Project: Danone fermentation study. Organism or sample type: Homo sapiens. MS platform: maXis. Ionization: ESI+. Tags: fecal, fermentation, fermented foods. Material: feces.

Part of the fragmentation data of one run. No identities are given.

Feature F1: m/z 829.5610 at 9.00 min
829.565 100
226.952 28
216.918 18
827.899 16
90.976 11
352.806 11
806.550 11
273.191 11
284.810 10
311.225 10

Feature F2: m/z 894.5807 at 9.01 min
894.569 100
815.041 68
226.960 36
131.037 26
284.820 21
352.811 21
216.925 19
816.039 19
892.094 18
388.848 17

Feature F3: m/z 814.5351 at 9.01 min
814.535 100
812.054 11
812.559 10
791.529 7
792.034 4
87.044 4
792.537 2
762.510 2
226.952 2
768.532 1

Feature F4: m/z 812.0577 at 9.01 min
791.533 100
812.061 90
792.035 82
792.546 66
87.043 34
763.002 27
793.033 26
762.517 16
203.126 14
241.103 13

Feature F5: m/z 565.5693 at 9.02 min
310.310 100
282.279 80
565.564 73
226.951 22
311.313 22
281.296 18
327.336 17
158.963 16
309.325 13
283.285 12

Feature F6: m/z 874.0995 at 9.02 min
874.105 100
226.949 35
844.580 23
872.586 18
158.964 15
845.580 13
872.124 12
845.078 11
184.887 11
871.134 8

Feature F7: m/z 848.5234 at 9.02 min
845.085 100
844.581 99
845.585 56
846.083 19
815.035 13
814.535 11
846.591 10
815.541 8
844.483 5
226.950 4

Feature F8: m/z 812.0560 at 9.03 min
812.059 100
792.032 60
791.533 51
87.044 38
792.530 36
226.953 24
203.130 18
808.052 16
762.514 16
793.031 14

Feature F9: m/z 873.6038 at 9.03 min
873.602 100
226.951 10
871.634 8
871.126 7
844.581 5
158.965 4
870.605 4
566.882 4
845.087 4
844.059 3

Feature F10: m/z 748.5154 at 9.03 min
748.517 100
745.178 54
745.514 35
744.846 27
745.850 11
158.962 10
746.515 10
746.185 9
746.042 9
206.137 6

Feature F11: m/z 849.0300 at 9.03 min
845.083 100
845.586 69
844.581 44
814.539 41
815.039 32
846.084 19
846.585 12
226.952 11
815.534 10
816.048 6

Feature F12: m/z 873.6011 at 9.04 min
873.604 100
226.949 11
871.129 9
871.628 9
184.887 4
566.891 3
430.919 3
362.920 3
865.812 2
870.627 2
